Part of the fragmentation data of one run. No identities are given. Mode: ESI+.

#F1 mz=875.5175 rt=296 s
397.243/14
309.191/22
265.165/25
243.151/25
221.137/49
210.115/16
199.126/27
188.102/18
177.112/96
175.096/15
168.107/24
166.089/16
155.099/19
146.093/17
133.085/100
124.080/17
117.091/17
89.060/45

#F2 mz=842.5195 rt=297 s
265.165/15
243.150/20
221.138/46
210.116/8
199.126/25
190.121/16
188.100/23
177.111/100
168.107/12
157.088/10
155.098/17
146.094/22
133.086/94
124.080/18
117.093/8
102.066/14
89.058/29
87.044/12

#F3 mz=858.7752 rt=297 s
265.165/23
254.144/17
243.151/24
232.131/16
222.144/17
221.138/31
199.126/25
188.104/24
177.112/83
166.089/28
161.115/16
155.099/27
146.093/28
144.076/15
133.087/100
124.079/22
89.059/43
87.044/27

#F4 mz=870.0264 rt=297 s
265.167/10
254.144/13
243.152/15
232.129/15
221.136/18
219.122/13
210.115/12
199.124/21
188.104/20
177.112/80
175.093/13
166.090/17
155.097/13
146.093/26
133.084/100
131.068/11
117.091/20
89.060/27

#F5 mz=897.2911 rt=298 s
309.189/13
265.164/27
243.150/18
221.137/76
219.120/13
199.125/32
190.118/12
188.104/14
177.111/97
175.096/14
168.106/13
155.098/26
146.094/12
133.085/100
124.080/12
102.067/12
89.059/33
87.043/12

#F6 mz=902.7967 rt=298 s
265.163/18
243.150/35
221.137/63
210.117/10
199.123/27
190.116/13
177.111/73
166.089/24
155.099/16
146.093/19
144.075/12
133.085/100
124.080/26
117.090/15
102.064/16
89.059/35
87.044/10
73.062/10

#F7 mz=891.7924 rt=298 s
309.186/25
298.171/12
265.165/22
265.141/13
243.149/25
221.138/22
199.125/19
190.119/17
188.101/14
177.111/97
175.092/19
146.094/23
144.075/16
133.085/100
131.070/15
124.079/19
102.065/12
89.060/44

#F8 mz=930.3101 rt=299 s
309.185/12
265.156/11
243.145/16
221.134/32
199.121/21
190.116/15
188.099/15
177.109/85
168.103/20
166.086/12
155.098/14
146.090/26
133.083/100
131.069/14
124.078/12
117.089/15
89.058/67
87.042/13

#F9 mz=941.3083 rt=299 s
309.184/24
265.160/22
243.144/24
232.124/13
221.134/50
219.120/10
199.123/21
190.116/20
188.102/11
177.108/100
168.104/13
161.115/13
155.097/18
146.089/13
133.083/76
117.088/15
89.058/47
87.043/13

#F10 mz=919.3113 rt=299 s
309.184/16
265.158/33
243.146/34
221.134/42
199.121/38
190.116/29
177.108/95
175.093/13
168.104/16
166.086/15
161.115/11
155.096/24
146.092/11
133.083/100
124.077/16
117.089/11
89.058/26
87.042/11

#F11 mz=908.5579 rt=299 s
353.207/11
265.158/25
243.147/12
234.141/12
221.133/30
199.119/22
177.108/74
175.089/13
168.102/11
166.085/16
155.095/27
146.091/22
134.086/16
133.083/100
131.065/16
124.077/20
89.059/36
87.041/15

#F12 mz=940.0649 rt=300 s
353.210/15
309.184/18
265.157/17
243.146/22
221.134/60
219.116/11
199.122/18
190.117/11
177.108/61
161.113/15
155.096/22
146.089/13
133.083/100
131.069/15
124.078/16
117.088/25
89.058/45
87.042/12

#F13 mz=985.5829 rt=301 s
984.046/13
353.201/17
309.179/24
265.155/22
263.136/10
243.142/16
232.121/20
221.132/52
199.118/22
188.100/15
177.106/42
175.092/14
161.112/11
155.094/11
146.088/12
133.081/100
131.064/14
89.056/44

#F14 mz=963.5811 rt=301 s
441.255/10
397.233/10
309.178/19
265.155/34
243.143/32
221.132/60
199.118/25
190.112/13
177.105/100
166.085/14
161.111/11
155.094/19
146.088/21
133.080/92
131.066/11
124.077/17
117.085/10
89.057/43

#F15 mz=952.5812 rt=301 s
397.231/13
353.205/16
309.177/20
265.155/36
243.142/14
221.132/68
210.109/14
199.119/24
190.117/21
177.106/97
155.096/22
146.088/12
133.081/100
131.066/13
124.077/18
117.087/17
89.056/40
87.042/21

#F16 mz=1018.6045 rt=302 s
1015.557/12
485.281/11
397.230/31
309.183/12
265.155/24
243.144/30
221.131/64
212.130/14
199.121/24
177.106/55
166.084/18
155.092/25
146.090/18
133.082/100
131.065/14
124.075/15
117.085/19
89.057/26

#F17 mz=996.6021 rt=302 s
441.262/12
353.204/21
309.182/24
265.158/22
243.145/20
232.120/13
221.132/59
212.127/14
199.119/14
177.106/94
175.090/19
155.096/23
146.089/15
133.082/100
131.066/24
113.056/10
89.056/34
87.040/14

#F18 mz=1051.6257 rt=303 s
397.237/12
353.216/16
309.187/22
276.151/11
265.162/32
245.138/12
243.149/20
232.131/12
221.135/68
199.120/24
177.111/71
175.100/14
168.106/14
161.115/17
146.092/16
144.077/13
133.084/100
89.059/30

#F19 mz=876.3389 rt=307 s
629.292/9
587.285/9
221.141/12
219.110/9
188.099/14
177.111/47
168.106/16
166.085/14
155.099/15
146.092/23
144.076/15
133.085/100
124.079/59
117.089/9
113.057/8
102.067/33
89.059/62
80.055/20

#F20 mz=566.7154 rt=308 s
251.082/19
233.067/16
232.132/14
189.045/12
188.105/12
177.111/27
174.072/19
166.091/28
152.060/12
146.094/13
144.076/18
133.086/69
124.080/32
102.068/25
89.059/100
87.045/26
80.055/22
73.028/29

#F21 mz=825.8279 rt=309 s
221.138/16
188.103/14
177.112/38
168.106/10
166.090/18
155.100/9
146.093/18
144.076/24
134.090/6
133.086/100
124.080/38
117.090/11
102.067/30
90.062/7
89.059/71
87.043/19
80.054/12
73.029/18

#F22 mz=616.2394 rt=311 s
221.138/14
210.118/8
190.122/8
188.103/16
177.112/58
168.105/12
166.089/15
155.098/17
146.093/34
144.076/20
133.086/100
124.080/49
117.091/10
102.068/57
89.059/61
87.045/18
80.055/17
73.028/12

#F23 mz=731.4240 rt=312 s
228.914/9
221.140/9
188.102/18
177.111/23
168.105/20
166.088/42
149.084/9
146.093/39
144.076/14
133.085/100
131.072/10
124.080/42
113.059/9
111.071/12
102.068/24
89.060/52
87.044/10
80.055/15

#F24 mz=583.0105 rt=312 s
232.129/13
221.137/13
210.120/11
191.767/10
190.119/10
188.101/20
177.110/52
175.089/10
168.108/12
166.092/19
155.100/13
146.094/26
144.077/27
133.086/100
124.080/23
102.068/24
89.059/27
80.053/10

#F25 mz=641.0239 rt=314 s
235.793/13
232.126/12
221.137/31
210.113/25
199.124/16
190.118/16
188.103/31
177.110/65
166.088/25
155.097/24
146.093/36
144.076/32
133.085/100
131.068/12
124.079/53
117.090/14
102.066/18
89.060/53

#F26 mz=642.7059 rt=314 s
221.137/20
210.116/14
199.125/15
190.118/14
188.101/50
177.111/75
175.091/19
168.104/29
166.089/29
155.098/18
146.093/45
144.076/44
133.085/100
124.080/32
102.067/35
89.060/55
80.054/12
73.028/15

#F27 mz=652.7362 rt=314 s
276.154/13
254.142/15
232.131/14
221.137/36
218.085/11
210.117/13
188.101/27
177.111/74
166.090/28
155.098/15
146.093/43
144.075/48
133.085/100
124.080/34
102.067/31
89.059/57
80.054/16
73.027/10

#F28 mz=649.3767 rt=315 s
235.787/13
232.125/15
221.133/20
210.113/38
193.109/9
188.101/30
177.110/84
168.105/27
166.088/36
155.097/23
146.092/28
144.075/25
133.084/100
124.079/63
102.066/42
89.059/51
87.043/18
80.054/10

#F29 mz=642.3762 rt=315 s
265.160/10
265.138/10
221.134/30
210.115/17
190.116/19
188.102/15
177.110/62
168.106/22
166.088/27
155.098/28
146.092/42
144.075/41
133.085/100
124.080/65
102.066/58
89.059/48
87.043/17
80.051/16

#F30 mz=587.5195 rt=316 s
585.255/44
584.253/100
298.124/9
254.135/8
232.127/11
221.135/18
221.109/9
210.112/13
191.769/8
188.101/18
177.110/45
166.087/21
146.092/19
144.074/16
133.083/68
124.078/21
102.066/28
89.058/46

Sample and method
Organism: Homo sapiens
MS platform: maXis
Study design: Untargeted metabolomics of human fecal samples from people with inflammatory bowel disease (Crohn's disease, ulcerative colitis) and healthy people, to relate metabolite profiles to disease group and severity. Runs include extraction blanks, no-injection blanks and standard mixes.
Preparation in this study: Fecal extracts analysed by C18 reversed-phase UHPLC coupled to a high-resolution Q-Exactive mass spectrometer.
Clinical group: ulcerative colitis
Material: feces
Title: IBD Severity Part 2 Human Samples
